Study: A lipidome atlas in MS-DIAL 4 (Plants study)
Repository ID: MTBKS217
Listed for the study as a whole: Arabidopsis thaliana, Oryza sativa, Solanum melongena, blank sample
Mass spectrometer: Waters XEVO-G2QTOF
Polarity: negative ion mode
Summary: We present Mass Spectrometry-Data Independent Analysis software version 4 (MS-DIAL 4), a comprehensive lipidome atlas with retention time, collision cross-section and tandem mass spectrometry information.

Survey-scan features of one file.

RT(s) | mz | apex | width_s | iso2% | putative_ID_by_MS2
286 | 951.512 | 9.8e3 | 4 | 50 |
286 | 1066.493 | 1.5e3 | 4 | 51 |
286 | 784.546 | 1.3e3 | 3 | - |
286 | 1065.486 | 1.3e3 | 5 | - |
286 | 941.487 | 8.9e2 | 4 | 67 |
287 | 829.618 | 2.1e3 | 4 | - |
287 | 818.591 | 2.3e3 | 5 | - |
287 | 671.465 | 7.4e2 | 6 | - |
288 | 942.596 | 1.1e3 | 4 | - |
288 | 820.585 | 1.1e3 | 5 | - |
288 | 828.611 | 4.6e3 | 4 | - |
288 | 845.612 | 1.5e3 | 4 | - |
288 | 840.579 | 1.0e3 | 13 | - |
288 | 844.601 | 9.7e2 | 11 | - |
288 | 159.978 | 7.8e2 | 2 | - |
289 | 768.551 | 7.8e2 | 4 | - |
289 | 840.567 | 1.1e3 | 4 | - |
289 | 1328.822 | 9.6e2 | 5 | - |
290 | 832.611 | 2.2e3 | 9 | 18 |
290 | 928.632 | 2.1e3 | 6 | - |
290 | 874.669 | 9.4e2 | 7 | - |
292 | 860.646 | 4.3e4 | 5 | 18 | HexCer 40:1;O4, C46H89NO10 [M+HCOO]-
292 | 850.619 | 1.0e4 | 6 | 50 | C46H89ClNO10-
292 | 974.625 | 9.6e3 | 6 | 27 |
292 | 877.636 | 8.4e3 | 6 | 17 |
292 | 814.640 | 4.5e3 | 5 | - |
292 | 898.668 | 3.2e3 | 8 | - |
292 | 928.640 | 2.6e3 | 8 | - |
292 | 827.590 | 2.3e3 | 9 | - |
292 | 997.517 | 1.5e3 | 20 | 49 |
292 | 904.660 | 8.3e2 | 7 | - |
293 | 912.612 | 2.7e3 | 6 | - |
293 | 918.603 | 9.4e2 | 7 | - |
293 | 886.660 | 7.6e2 | 6 | - |
296 | 158.976 | 3.2e3 | 38 | - |
296 | 671.466 | 1.3e3 | 9 | - |
297 | 776.617 | 8.1e3 | 4 | 12 |
298 | 935.518 | 3.7e3 | 4 | 37 |
298 | 693.452 | 8.0e2 | 12 | - |
300 | 880.657 | 1.3e3 | 6 | - |
301 | 842.634 | 2.4e4 | 5 | 18 | C47H88NO11-
301 | 956.612 | 7.1e3 | 5 | 22 |
301 | 832.608 | 7.0e3 | 5 | 50 |
301 | 859.625 | 6.7e3 | 6 | - |
301 | 894.597 | 2.1e3 | 5 | 30 |
301 | 910.624 | 1.8e3 | 5 | 24 |
301 | 796.631 | 1.4e3 | 4 | 30 |
301 | 880.666 | 1.1e3 | 5 | - |
302 | 862.656 | 1.4e3 | 5 | - |
302 | 881.655 | 1.2e3 | 7 | 26 |
304 | 770.567 | 1.8e3 | 3 | - |
304 | 854.595 | 8.8e2 | 8 | - |
305 | 989.645 | 8.9e2 | 4 | - |
305 | 771.573 | 1.0e3 | 5 | - |
306 | 874.661 | 4.4e3 | 4 | 22 |
306 | 953.529 | 3.0e3 | 5 | - |
306 | 891.649 | 1.7e3 | 3 | - |
306 | 760.622 | 2.6e3 | 4 | - |
306 | 864.633 | 2.4e3 | 3 | 57 |
306 | 671.472 | 1.0e3 | 2 | - |
306 | 842.595 | 2.4e3 | 7 | - |
307 | 954.530 | 2.7e3 | 5 | - |
307 | 109.041 | 2.0e3 | 38 | - |
307 | 854.593 | 9.8e2 | 4 | - |
307 | 669.450 | 8.0e2 | 12 | - |
307 | 1050.728 | 7.9e2 | 3 | - |
308 | 100.934 | 3.4e3 | 40 | - |
308 | 971.527 | 2.8e3 | 10 | - |
309 | 969.522 | 5.2e3 | 9 | - |
309 | 693.450 | 8.2e2 | 7 | - |
309 | 180.838 | 9.8e2 | 4 | - |
309 | 671.465 | 9.5e2 | 6 | - |
310 | 829.603 | 9.8e2 | 4 | - |
310 | 1084.501 | 8.3e2 | 6 | - |
310 | 970.525 | 4.2e3 | 8 | - |
310 | 1083.505 | 8.1e2 | 8 | 66 |
310 | 656.582 | 9.0e2 | 2 | - |
310 | 790.630 | 1.2e3 | 4 | - |
310 | 972.529 | 1.0e3 | 7 | - |
311 | 609.550 | 9.6e2 | 3 | - |
311 | 609.559 | 9.9e2 | 2 | - |
311 | 868.607 | 9.4e2 | 4 | 26 |
312 | 180.841 | 1.1e3 | 10 | - |
312 | 159.975 | 7.4e2 | 3 | - |
312 | 176.844 | 1.4e3 | 23 | - |
312 | 856.606 | 9.1e2 | 4 | - |
313 | 698.592 | 1.0e3 | 5 | - |
313 | 1055.528 | 7.6e2 | 12 | - |
315 | 395.390 | 2.8e3 | 6 | - |
315 | 989.507 | 1.9e3 | 10 | - |
315 | 987.558 | 1.4e3 | 9 | - |
315 | 981.534 | 1.1e3 | 11 | - |
315 | 197.809 | 1.1e3 | 5 | - |
316 | 1287.929 | 5.5e3 | 6 | 64 |
316 | 954.536 | 5.3e3 | 8 | - |
316 | 927.507 | 2.9e3 | 9 | 64 |
316 | 939.773 | 1.0e3 | 7 | - |
316 | 1081.404 | 9.1e2 | 9 | 74 |
317 | 937.535 | 5.0e5 | 7 | 41 |
317 | 951.550 | 1.3e4 | 7 | 48 |
317 | 938.701 | 6.0e3 | 8 | - |
317 | 1081.415 | 1.1e3 | 11 | 61 |
318 | 1080.405 | 7.9e2 | 8 | - |
318 | 1075.601 | 7.8e2 | 9 | - |
318 | 1038.471 | 7.3e2 | 10 | - |
320 | 1051.513 | 9.0e3 | 11 | 55 |
320 | 976.563 | 3.1e3 | 10 | 45 |
320 | 975.565 | 2.5e3 | 10 | - |
320 | 988.570 | 1.7e3 | 8 | - |
320 | 956.530 | 1.6e3 | 12 | 16 |
320 | 1004.553 | 8.6e2 | 10 | - |
320 | 991.568 | 7.7e2 | 8 | - |
321 | 888.680 | 1.5e4 | 7 | 18 | C48H93NO10 [M+HCOO]-
321 | 905.668 | 2.7e3 | 6 | 21 |
321 | 842.671 | 1.4e3 | 6 | - |
321 | 1005.531 | 1.3e3 | 10 | - |
321 | 1006.552 | 7.8e2 | 8 | - |
323 | 878.652 | 4.2e3 | 6 | - |
323 | 1002.658 | 3.0e3 | 6 | - |
323 | 880.650 | 1.8e3 | 7 | - |
323 | 1004.667 | 9.8e2 | 6 | - |
324 | 879.643 | 1.8e3 | 6 | - |
324 | 997.559 | 8.0e2 | 7 | 63 |
325 | 804.655 | 1.6e3 | 6 | - |
325 | 700.613 | 2.4e3 | 4 | - |
325 | 815.589 | 1.3e3 | 5 | - |
325 | 763.607 | 8.9e2 | 4 | - |
325 | 690.581 | 1.6e3 | 4 | 41 |
325 | 810.613 | 1.0e3 | 6 | - |
326 | 669.453 | 8.3e2 | 8 | - |
326 | 870.625 | 1.7e3 | 2 | - |
326 | 695.469 | 1.1e3 | 6 | - |
326 | 158.975 | 3.7e3 | 47 | - |
326 | 814.588 | 1.9e3 | 3 | - |
326 | 856.606 | 1.4e3 | 10 | - |
326 | 717.604 | 1.1e3 | 5 | - |
326 | 809.613 | 1.5e3 | 5 | - |
327 | 869.603 | 7.5e2 | 4 | - |
327 | 100.933 | 3.1e3 | 47 | - |
328 | 974.716 | 7.6e2 | 4 | - |
329 | 887.659 | 2.4e3 | 5 | 20 |
329 | 922.629 | 1.0e3 | 4 | - |
329 | 803.592 | 8.7e2 | 6 | - |
329 | 870.659 | 1.0e4 | 6 | 17 |
329 | 860.640 | 4.2e3 | 5 | 49 |
329 | 984.647 | 2.0e3 | 5 | 34 |
329 | 922.640 | 1.1e3 | 4 | - |
329 | 828.610 | 7.9e2 | 6 | - |
330 | 811.625 | 9.3e3 | 6 | 20 |
330 | 765.623 | 2.2e3 | 4 | - |
330 | 890.690 | 1.1e3 | 5 | - |
330 | 829.619 | 7.4e2 | 6 | - |
331 | 801.595 | 1.8e3 | 6 | - |
332 | 810.601 | 8.8e2 | 6 | - |
332 | 890.698 | 7.3e2 | 4 | - |
333 | 882.656 | 7.2e2 | 4 | - |
333 | 798.602 | 3.1e3 | 4 | - |
333 | 867.635 | 2.5e3 | 5 | - |
333 | 868.628 | 2.4e3 | 4 | - |
333 | 871.639 | 2.7e3 | 3 | - |
333 | 892.668 | 8.5e2 | 5 | - |
333 | 902.693 | 1.2e3 | 4 | 31 |
334 | 857.611 | 1.0e3 | 6 | - |
334 | 869.615 | 8.1e2 | 15 | - |
335 | 1051.509 | 2.5e3 | 6 | 59 |
335 | 954.523 | 1.6e3 | 6 | - |
335 | 879.635 | 1.4e3 | 5 | - |
335 | 1005.526 | 7.5e2 | 6 | - |
336 | 937.533 | 1.7e4 | 5 | 44 |
336 | 927.504 | 1.2e3 | 5 | 74 |
337 | 977.556 | 8.0e2 | 5 | - |
337 | 989.498 | 7.7e2 | 6 | - |
337 | 955.528 | 1.3e3 | 6 | - |
339 | 798.590 | 2.5e3 | 3 | - |
340 | 674.585 | 1.5e3 | 5 | - |
340 | 843.589 | 9.0e2 | 2 | - |
340 | 702.612 | 8.4e2 | 4 | - |
340 | 684.616 | 3.4e3 | 4 | - |
341 | 180.841 | 9.8e2 | 3 | - |
341 | 856.611 | 9.1e2 | 7 | - |
341 | 675.590 | 8.0e2 | 2 | - |
341 | 829.612 | 7.5e2 | 3 | - |
341 | 714.624 | 9.8e2 | 5 | - |
342 | 871.623 | 2.4e3 | 7 | - |
342 | 882.652 | 3.2e3 | 5 | - |
343 | 695.465 | 1.5e3 | 25 | - |
343 | 883.652 | 1.3e3 | 3 | - |
343 | 844.635 | 1.0e3 | 5 | - |
343 | 797.606 | 1.0e3 | 7 | - |
343 | 881.651 | 5.9e3 | 4 | - |
343 | 872.633 | 1.3e3 | 5 | - |
343 | 693.444 | 7.6e2 | 3 | - |
344 | 843.633 | 2.0e3 | 5 | - |
344 | 884.657 | 8.9e2 | 3 | - |
344 | 718.591 | 7.8e2 | 3 | - |
344 | 1053.729 | 4.0e3 | 4 | 38 |
344 | 726.626 | 2.7e3 | 4 | 17 |
344 | 976.733 | 1.1e3 | 5 | - |
345 | 840.604 | 2.5e3 | 4 | 46 |
345 | 1025.732 | 1.9e3 | 6 | 24 |
345 | 716.598 | 1.6e3 | 4 | - |
345 | 1056.734 | 7.4e2 | 2 | - |
345 | 743.617 | 1.3e3 | 4 | 31 |
346 | 824.621 | 2.5e3 | 5 | - |
346 | 824.616 | 2.9e3 | 6 | - |
346 | 884.643 | 7.7e2 | 5 | - |
347 | 176.843 | 1.4e3 | 19 | - |
348 | 968.668 | 1.0e3 | 5 | - |
348 | 933.701 | 2.3e3 | 4 | - |
348 | 812.617 | 2.3e3 | 5 | - |
349 | 423.421 | 2.6e4 | 5 | 5 |
349 | 916.710 | 5.9e3 | 4 | 19 |
349 | 906.682 | 3.8e3 | 4 | 44 |
349 | 847.850 | 1.6e3 | 3 | - |
349 | 1030.690 | 1.3e3 | 5 | - |
349 | 469.425 | 1.3e3 | 5 | - |
350 | 1074.744 | 8.9e2 | 3 | - |
350 | 671.467 | 1.1e3 | 19 | - |
351 | 869.651 | 3.2e3 | 5 | - |
352 | 870.640 | 3.0e3 | 7 | - |
352 | 937.539 | 8.5e2 | 3 | - |
353 | 881.651 | 2.7e3 | 4 | - |
353 | 1194.740 | 7.2e2 | 5 | - |
353 | 1079.740 | 7.1e3 | 5 | 33 |
353 | 1069.711 | 1.5e3 | 6 | 63 |
354 | 1096.730 | 8.8e2 | 6 | 28 |
355 | 698.631 | 1.6e3 | 4 | - |
355 | 812.607 | 1.0e3 | 4 | - |
355 | 847.621 | 9.5e2 | 2 | - |
355 | 780.603 | 8.9e2 | 6 | - |
355 | 831.633 | 7.5e2 | 3 | - |
356 | 857.650 | 5.7e3 | 5 | 20 |
356 | 842.616 | 3.8e3 | 4 | 24 |
356 | 718.612 | 3.4e3 | 4 | 41 |
356 | 745.630 | 2.6e3 | 5 | 20 |
356 | 728.640 | 8.0e3 | 4 | 12 | C43H86NO7-
356 | 639.547 | 7.2e2 | 3 | - |
357 | 780.615 | 7.4e2 | 3 | - |
358 | 937.540 | 7.5e2 | 18 | - |
358 | 899.707 | 9.4e2 | 2 | - |
359 | 888.669 | 7.9e2 | 5 | - |
359 | 899.697 | 8.7e2 | 4 | - |
360 | 1028.750 | 2.5e3 | 5 | - |
360 | 873.643 | 1.4e3 | 5 | - |
360 | 898.697 | 1.5e3 | 4 | - |
360 | 900.667 | 7.7e2 | 6 | - |
360 | 914.688 | 9.1e2 | 9 | - |
361 | 1027.747 | 4.1e3 | 6 | - |
361 | 874.639 | 8.9e2 | 8 | - |
361 | 838.629 | 8.2e2 | 7 | - |
361 | 883.667 | 7.7e3 | 5 | 21 |
361 | 915.687 | 1.1e3 | 6 | - |
363 | 826.633 | 5.6e3 | 5 | 21 |
363 | 644.561 | 1.3e3 | 5 | - |
364 | 837.623 | 8.0e2 | 6 | - |
364 | 835.619 | 1.9e3 | 4 | - |
364 | 862.643 | 9.9e2 | 5 | - |
365 | 845.652 | 1.1e4 | 5 | - |
365 | 836.636 | 1.0e3 | 7 | - |
366 | 857.652 | 7.5e3 | 5 | - |
367 | 437.436 | 1.3e3 | 5 | - |
368 | 869.561 | 4.0e3 | 6 | 21 |
370 | 702.617 | 2.8e3 | 5 | 46 |
371 | 712.647 | 1.2e4 | 5 | 14 | C43H86NO6-
371 | 729.637 | 3.0e3 | 6 | 15 |
371 | 1081.759 | 2.9e3 | 5 | 33 |
371 | 764.606 | 1.2e3 | 8 | 17 |
371 | 826.626 | 4.2e3 | 6 | - |
373 | 851.640 | 1.1e3 | 6 | - |
373 | 1006.771 | 7.4e2 | 7 | - |
374 | 1003.745 | 1.0e4 | 6 | 22 |
375 | 859.667 | 1.6e4 | 6 | 20 |
375 | 876.658 | 1.1e3 | 5 | - |
375 | 849.639 | 2.4e3 | 6 | - |
375 | 850.638 | 1.1e3 | 5 | - |
375 | 876.649 | 7.9e2 | 7 | - |
376 | 1029.761 | 6.0e3 | 7 | - |
377 | 840.653 | 1.3e3 | 6 | - |
378 | 991.740 | 8.4e2 | 6 | - |
379 | 886.677 | 9.5e2 | 2 | - |
380 | 885.680 | 2.1e3 | 5 | - |
383 | 451.453 | 3.1e4 | 5 | 6 |
383 | 904.915 | 1.2e3 | 4 | - |
383 | 861.683 | 1.1e3 | 6 | 20 |
383 | 1057.754 | 3.9e3 | 5 | 32 |
383 | 497.458 | 1.8e3 | 5 | - |
383 | 1047.726 | 1.1e3 | 5 | 58 |
383 | 180.842 | 1.0e3 | 9 | - |
383 | 487.432 | 7.4e2 | 6 | - |
385 | 726.663 | 1.4e3 | 4 | - |
385 | 757.673 | 8.9e2 | 3 | - |
386 | 773.666 | 8.5e2 | 3 | - |
386 | 746.639 | 7.4e2 | 5 | 57 |
387 | 756.670 | 1.1e3 | 5 | - |
387 | 870.633 | 9.8e2 | 3 | - |
388 | 1083.771 | 1.0e3 | 5 | - |
389 | 1073.740 | 1.2e3 | 6 | - |
389 | 1005.760 | 2.5e4 | 5 | 22 |
389 | 1068.753 | 1.5e3 | 5 | - |
389 | 1103.726 | 1.4e3 | 5 | - |
389 | 1105.704 | 1.1e3 | 4 | - |
389 | 1165.730 | 8.0e2 | 5 | - |
390 | 1041.731 | 1.4e3 | 5 | 48 |
393 | 854.668 | 9.4e2 | 4 | - |
394 | 1031.777 | 3.9e3 | 8 | 30 |
394 | 885.682 | 1.2e3 | 5 | - |
394 | 873.682 | 1.0e3 | 7 | 41 |
394 | 672.593 | 1.9e3 | 4 | 18 |
394 | 180.840 | 1.3e3 | 10 | - |
395 | 1443.934 | 1.2e3 | 12 | - |
396 | 176.844 | 1.6e3 | 11 | - |
396 | 136.050 | 8.7e2 | 1 | - |
396 | 669.449 | 8.0e2 | 22 | - |
397 | 1444.928 | 1.2e3 | 5 | - |
397 | 197.807 | 8.0e2 | 7 | - |
399 | 671.465 | 1.3e3 | 59 | - |
399 | 587.505 | 7.5e2 | 5 | - |
399 | 465.468 | 1.1e3 | 3 | - |
400 | 740.678 | 2.5e3 | 4 | - |
400 | 1444.941 | 9.3e2 | 2 | - |
401 | 1059.777 | 2.7e3 | 3 | - |
401 | 854.654 | 1.2e3 | 4 | 29 |
401 | 730.648 | 1.1e3 | 2 | - |
401 | 741.676 | 1.7e3 | 2 | - |
401 | 757.666 | 8.7e2 | 4 | - |
402 | 887.697 | 2.3e3 | 5 | - |
402 | 1060.800 | 1.6e3 | 2 | - |
403 | 888.707 | 1.3e3 | 3 | - |
403 | 1059.793 | 1.8e3 | 2 | - |
406 | 1007.776 | 4.7e3 | 5 | 25 |
407 | 693.450 | 9.9e2 | 22 | - |
408 | 848.604 | 9.0e2 | 3 | 24 |
410 | 1445.949 | 1.6e3 | 11 | 43 |
411 | 1036.761 | 8.0e2 | 1 | - |
413 | 1033.794 | 3.4e3 | 5 | 98 |
413 | 693.457 | 9.1e2 | 2 | - |
413 | 1037.772 | 7.3e2 | 5 | - |
413 | 695.466 | 1.5e3 | 20 | - |
413 | 1025.745 | 8.6e2 | 3 | - |
414 | 197.809 | 7.4e2 | 6 | - |
415 | 479.485 | 1.6e4 | 5 | 6 |
416 | 525.488 | 1.3e3 | 5 | - |
416 | 180.841 | 1.0e3 | 14 | - |
416 | 515.468 | 7.7e2 | 4 | - |
416 | 526.493 | 7.5e2 | 3 | - |
417 | 1061.794 | 2.2e3 | 5 | 22 |
418 | 862.618 | 2.7e3 | 5 | - |
419 | 197.807 | 8.2e2 | 3 | - |
419 | 693.451 | 7.9e2 | 5 | - |
424 | 695.469 | 1.3e3 | 18 | - |
424 | 1447.970 | 1.4e3 | 7 | - |
425 | 937.538 | 2.1e3 | 2 | 49 |
426 | 159.977 | 8.5e2 | 7 | - |
427 | 693.448 | 8.9e2 | 7 | - |
427 | 783.588 | 8.3e2 | 3 | - |
428 | 793.617 | 2.5e3 | 4 | - |
428 | 615.537 | 3.9e3 | 4 | - |
428 | 1054.782 | 1.1e3 | 5 | - |
429 | 1037.789 | 5.8e3 | 4 | - |
429 | 1027.762 | 1.4e3 | 4 | 68 |
431 | 493.501 | 1.1e3 | 4 | 13 |
433 | 671.466 | 1.6e3 | 14 | - |
433 | 795.629 | 1.1e3 | 4 | - |
433 | 1447.962 | 7.8e2 | 8 | - |
433 | 1063.805 | 2.1e3 | 5 | 22 |
433 | 1053.782 | 8.2e2 | 5 | - |
434 | 1053.767 | 8.9e2 | 3 | - |
435 | 669.451 | 8.9e2 | 23 | - |
442 | 695.465 | 1.1e3 | 4 | - |
442 | 176.844 | 1.4e3 | 51 | - |
445 | 1039.805 | 2.0e3 | 5 | 25 |
446 | 507.516 | 6.6e3 | 5 | 9 |
451 | 671.467 | 1.4e3 | 43 | - |
452 | 693.450 | 7.4e2 | 16 | - |
452 | 1066.824 | 8.2e2 | 3 | - |
453 | 669.451 | 9.0e2 | 11 | - |
453 | 1065.828 | 8.4e2 | 2 | - |
455 | 643.568 | 1.2e3 | 4 | - |
458 | 943.756 | 1.0e3 | 3 | - |
458 | 178.842 | 2.1e3 | 21 | - |
461 | 695.465 | 1.4e3 | 25 | - |
462 | 180.840 | 1.3e3 | 12 | - |
462 | 672.469 | 7.3e2 | 6 | - |
462 | 943.757 | 8.0e2 | 3 | - |
463 | 669.452 | 8.5e2 | 6 | - |
470 | 697.470 | 7.7e2 | 4 | - |
470 | 937.546 | 1.2e3 | 2 | - |
473 | 669.443 | 7.3e2 | 4 | - |
475 | 958.781 | 1.1e3 | 3 | - |
476 | 750.635 | 9.9e2 | 3 | - |
476 | 749.619 | 2.9e3 | 7 | - |
476 | 957.778 | 1.3e3 | 4 | - |
476 | 669.456 | 7.9e2 | 2 | - |
477 | 748.617 | 5.1e3 | 6 | - |
477 | 969.778 | 1.0e3 | 5 | - |
481 | 180.839 | 8.6e2 | 5 | - |
482 | 695.467 | 1.1e3 | 10 | - |
484 | 972.799 | 1.6e3 | 5 | - |
485 | 971.793 | 1.9e3 | 5 | - |
485 | 693.449 | 1.1e3 | 3 | - |
